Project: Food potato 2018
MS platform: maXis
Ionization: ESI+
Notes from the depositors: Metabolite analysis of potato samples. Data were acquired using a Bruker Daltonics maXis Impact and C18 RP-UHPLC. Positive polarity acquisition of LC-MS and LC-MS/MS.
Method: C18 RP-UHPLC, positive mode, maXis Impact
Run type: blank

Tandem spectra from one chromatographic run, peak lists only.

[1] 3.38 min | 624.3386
# peak_mz  Relative
477.9883  365
540.0056  1134
558.0157  379
622.0287  10000

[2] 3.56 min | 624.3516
# peak_mz  Relative
477.9884  426
540.0055  1142
558.0164  351
622.0287  10000

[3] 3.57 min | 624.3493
# peak_mz  Relative
477.9898  452
540.0056  1241
558.0160  482
622.0286  10000

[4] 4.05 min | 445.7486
# peak_mz  Relative
85.0302  488
129.0556  912
398.3404  10000
399.3453  3577
400.3440  334
445.7481  3542

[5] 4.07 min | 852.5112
# peak_mz  Relative
850.4952  330
852.5110  10000

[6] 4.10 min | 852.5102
# peak_mz  Relative
850.4974  72
852.5107  10000

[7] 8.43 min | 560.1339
# peak_mz  Relative
223.0625  1217
224.0649  1169
225.0574  1256
226.0457  1062
227.0400  1174
285.0146  440
287.0098  710
288.0066  541
289.0042  527
299.0628  734
300.0664  1048
301.0578  1120
302.0598  584
356.0685  884
357.0696  1150
358.0717  753
359.0705  946
560.1328  10000

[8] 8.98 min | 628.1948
# peak_mz  Relative
73.0486  386
149.0448  382
167.0575  477
223.0633  5073
224.0634  1343
225.0431  2507
226.0428  562
266.9984  1237
268.0034  408
281.0499  1434
283.0465  315
285.0100  3179
286.0091  787
287.0076  624
297.0804  680
299.0616  4800
300.0624  1069
301.0550  570
341.0187  864
355.0697  10000
356.0715  3662
357.0688  2167
358.0674  477
359.0281  2255
360.0296  895
361.0275  729
371.1018  2061
372.0983  1011
373.0807  403
429.0883  851
430.0909  418

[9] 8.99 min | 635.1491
# peak_mz  Relative
287.0100  317
301.0596  345
357.0698  504
358.0685  415
359.0636  358
633.1503  10000
635.1501  3396

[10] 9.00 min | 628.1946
# peak_mz  Relative
73.0481  652
91.0581  424
149.0451  653
167.0548  769
207.0325  503
223.0632  5483
224.0638  1138
225.0430  2715
226.0430  426
266.9982  1288
281.0501  1552
282.0522  398
285.0093  3928
286.0092  1173
287.0074  764
297.0813  735
299.0611  5405
300.0612  1167
301.0597  760
341.0155  701
355.0695  10000
356.0703  3540
357.0679  2003
358.0668  486
359.0291  2200
360.0284  686
361.0260  528
371.1008  2084
372.1033  706
373.0875  569
429.0890  798
430.0901  431

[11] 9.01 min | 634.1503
# peak_mz  Relative
223.0643  891
224.0611  1287
225.0643  712
226.0396  724
226.0595  823
227.0449  755
268.0011  705
281.0481  563
282.0527  878
284.0502  569
285.0064  470
287.0068  1015
288.0119  866
297.0817  483
299.0658  513
300.0641  1070
301.0587  1225
301.0934  532
302.0594  866
355.0686  1163
356.0692  2450
357.0689  3687
358.0675  1874
362.0295  755
373.0935  699
634.1508  10000

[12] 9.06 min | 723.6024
# peak_mz  Relative
723.4822  151
723.6011  10000

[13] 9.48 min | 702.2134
# peak_mz  Relative
73.0471  455
149.0450  858
167.0551  752
223.0628  4316
224.0652  978
225.0438  1152
226.0430  318
266.9980  500
281.0506  1194
285.0071  2510
286.0093  752
297.0821  1083
298.0859  413
299.0616  4734
300.0637  1013
301.0609  942
303.0237  547
341.0168  981
355.0695  10000
356.0713  3667
357.0670  1515
359.0289  2766
360.0292  1533
361.0249  592
371.1006  2456
372.1014  865
373.0909  544
429.0861  2083
430.0856  689
431.0879  418
445.1233  445

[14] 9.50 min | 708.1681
# peak_mz  Relative
223.0630  726
224.0661  297
225.0600  328
282.0523  420
283.0526  424
285.0124  260
286.0124  210
287.0085  494
289.0063  219
297.0833  268
298.0821  207
299.0615  403
300.0616  473
301.0586  651
302.0658  207
303.0597  277
343.0294  236
344.0121  270
345.0041  229
355.0704  685
356.0706  1010
357.0661  1302
358.0680  974
359.0307  408
359.0657  651
360.0298  417
361.0274  781
362.0359  499
363.0203  205
372.1017  272
373.0991  265
374.1005  239
430.0893  270
431.0847  357
447.1184  200
708.1705  10000

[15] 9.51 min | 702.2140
# peak_mz  Relative
73.0481  1155
149.0438  1266
167.0543  914
223.0620  5195
224.0629  1024
225.0443  2170
226.0416  372
227.0398  471
266.9989  949
268.0035  368
281.0492  1842
285.0093  4116
286.0092  1028
287.0080  866
297.0784  771
299.0614  5708
300.0600  1669
301.0610  1249
303.0179  392
341.0161  1799
342.0185  878
355.0709  10000
356.0724  3601
357.0654  2246
358.0666  716
359.0291  4978
360.0308  1796
361.0260  874
371.1014  3191
372.0961  728
373.0888  534
429.0887  2183
430.0833  573
431.0960  656
445.1140  803
446.1247  526

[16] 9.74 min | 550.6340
# peak_mz  Relative
282.2830  441
550.6303  10000

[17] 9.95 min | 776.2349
# peak_mz  Relative
73.0482  497
91.0588  301
149.0442  748
167.0553  833
223.0634  3308
224.0664  615
225.0422  1123
266.9948  612
281.0495  1175
282.0522  535
285.0110  1870
287.0062  361
297.0827  1307
298.0832  480
299.0627  4304
300.0633  1089
301.0660  516
341.0196  1040
342.0168  312
343.0089  301
355.0699  10000
356.0709  3125
357.0661  1586
359.0275  3608
360.0293  883
361.0262  712
371.1004  3506
372.1019  1774
373.0972  712
415.0384  389
429.0875  2791
430.0900  610
431.0876  888
445.1221  933
446.1207  383

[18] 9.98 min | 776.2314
# peak_mz  Relative
73.0480  439
149.0423  786
167.0538  643
223.0633  3850
224.0614  696
225.0423  1285
225.0649  631
239.0953  623
266.9977  416
281.0512  1466
285.0090  2549
286.0132  704
297.0800  901
298.0837  435
299.0605  4753
300.0633  963
301.0622  662
341.0192  1271
342.0181  485
343.0169  400
355.0701  10000
356.0709  3723
357.0684  1909
358.0695  581
359.0293  3198
360.0294  1332
361.0285  831
371.1017  2336
372.1008  1178
373.0995  847
415.0399  400
429.0897  2125
430.0883  1043
445.1224  704
446.1211  427
503.1082  423

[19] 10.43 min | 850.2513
# peak_mz  Relative
149.0451  787
167.0518  523
221.0849  308
223.0634  2151
224.0647  659
225.0443  849
239.0954  433
281.0519  1375
285.0091  1621
297.0836  1166
299.0607  3628
300.0628  798
301.0607  636
341.0183  1064
355.0692  10000
356.0702  3301
357.0659  2134
358.0640  664
359.0293  3933
360.0278  1251
361.0240  495
371.1019  3484
372.1012  1223
373.1012  710
415.0355  574
429.0870  2356
430.0917  756
431.0854  518
445.1176  1057
446.1256  567
447.1123  415
503.1015  400
